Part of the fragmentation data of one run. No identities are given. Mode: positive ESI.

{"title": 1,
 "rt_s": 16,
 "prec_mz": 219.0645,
 "peaks": [[97.0139, 85], [110.9743, 74], [115.0402, 83], [128.0276, 77], [129.0181, 74], [133.0385, 65], [149.0174, 73], [159.0210, 80], [173.9986, 77], [177.0125, 88], [177.0616, 82], [177.9993, 71], [182.0354, 65], [190.0039, 82], [190.0573, 65], [194.0300, 100], [200.0485, 65], [201.0502, 73]]}

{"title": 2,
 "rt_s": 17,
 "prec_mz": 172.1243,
 "peaks": [[98.0062, 31], [112.9008, 36], [114.9036, 41], [126.0359, 18], [129.0090, 41], [129.1040, 39], [130.0123, 86], [134.0043, 23], [142.0438, 37], [147.0224, 41], [153.8416, 45], [156.0089, 26], [158.0889, 45], [159.0762, 41], [170.0937, 100]]}

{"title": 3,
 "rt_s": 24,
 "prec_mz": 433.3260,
 "peaks": [[105.9366, 14], [131.0218, 18], [151.0187, 15], [172.2157, 13], [190.0068, 19], [221.1131, 18], [227.1791, 14], [228.1186, 100], [229.0681, 20], [229.1178, 30], [247.1506, 15], [263.1024, 13], [300.1459, 14], [323.6830, 14], [337.0550, 14], [353.0981, 17], [361.0741, 15], [384.1899, 13]]}

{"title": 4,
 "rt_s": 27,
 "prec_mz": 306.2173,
 "peaks": [[130.0712, 47], [132.1035, 58], [151.0184, 55], [160.1304, 100], [164.0693, 45], [175.0706, 86], [195.1430, 46], [200.0692, 49], [203.9498, 52], [211.1110, 48], [215.1405, 59], [217.1007, 46], [221.0358, 44], [228.8736, 52], [244.1434, 45], [260.0546, 45], [286.1795, 50], [304.0505, 46]]}

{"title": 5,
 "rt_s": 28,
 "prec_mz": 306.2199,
 "peaks": [[129.0677, 30], [147.0730, 44], [149.0222, 18], [153.0847, 21], [157.0621, 24], [157.1319, 19], [160.1337, 100], [175.0633, 20], [183.9602, 20], [186.9956, 20], [195.0180, 19], [219.0434, 25], [219.1367, 26], [220.2762, 26], [251.1932, 23], [269.0392, 26], [272.8061, 23], [288.1559, 22]]}

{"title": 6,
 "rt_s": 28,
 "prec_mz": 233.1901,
 "peaks": [[104.0706, 58], [108.9688, 27], [118.9641, 55], [129.1130, 64], [134.0343, 42], [177.9770, 40], [187.9848, 48], [188.1163, 30], [216.0465, 18], [231.0919, 30], [231.1736, 100]]}

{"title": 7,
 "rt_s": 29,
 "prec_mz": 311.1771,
 "peaks": [[102.0443, 30], [110.0579, 30], [119.0488, 35], [130.0440, 32], [135.0453, 38], [136.0786, 51], [149.1340, 31], [160.1323, 100], [165.0548, 31], [166.0834, 40], [184.0816, 35], [206.1385, 34], [213.1226, 35], [241.1366, 33], [265.0618, 34], [268.0640, 34], [285.2714, 38], [294.1150, 34]]}

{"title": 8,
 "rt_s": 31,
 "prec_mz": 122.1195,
 "peaks": [[86.0817, 28], [91.0516, 29], [103.0573, 62], [107.8994, 15], [120.0802, 100]]}

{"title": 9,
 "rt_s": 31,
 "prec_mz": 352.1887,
 "peaks": [[124.1129, 82], [130.9989, 71], [134.9967, 47], [160.1347, 72], [166.0816, 65], [179.0218, 79], [182.0326, 50], [205.0056, 76], [218.1731, 68], [251.0039, 54], [285.1133, 68], [291.9415, 56], [293.0068, 62], [297.1466, 100], [300.0145, 60], [309.0471, 57], [310.0261, 90], [337.1151, 56]]}

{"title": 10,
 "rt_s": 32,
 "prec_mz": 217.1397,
 "peaks": [[112.0375, 77], [139.0733, 55], [156.0361, 88], [157.0795, 50], [158.1763, 43], [159.9810, 80], [173.0626, 52], [173.1266, 92], [176.0230, 67], [176.1154, 100], [177.0039, 78], [183.0300, 77], [184.8465, 23], [188.0529, 58], [195.1291, 67], [199.1330, 70], [214.7642, 78], [215.1347, 93]]}

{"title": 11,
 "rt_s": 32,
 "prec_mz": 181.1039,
 "peaks": [[112.9515, 74], [117.0251, 76], [124.0476, 69], [135.0868, 84], [136.0740, 76], [140.9477, 83], [141.9572, 90], [143.0559, 69], [146.1179, 100], [155.0709, 66], [159.9709, 62], [165.0573, 40], [179.0298, 57]]}

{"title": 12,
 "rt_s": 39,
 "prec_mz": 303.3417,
 "peaks": [[88.9109, 38], [113.0593, 31], [116.0668, 33], [132.0829, 40], [132.1012, 100], [147.0728, 32], [170.1194, 54], [170.1375, 29], [184.9924, 42], [194.0019, 35], [205.1223, 20], [211.1022, 20], [245.1237, 46], [255.0429, 33], [284.1730, 37], [301.0112, 39], [301.1286, 35], [301.1769, 44]]}

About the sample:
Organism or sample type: Homo sapiens
Instrument: maXis
Study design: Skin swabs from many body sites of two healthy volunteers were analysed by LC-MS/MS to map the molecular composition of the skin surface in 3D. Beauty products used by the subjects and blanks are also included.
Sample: method: electrospray ionization (positive), C18 reverse phase, maXis Impact; clinical group: healthy; extract: ethanol-water (1:1); material: skin swab
Project: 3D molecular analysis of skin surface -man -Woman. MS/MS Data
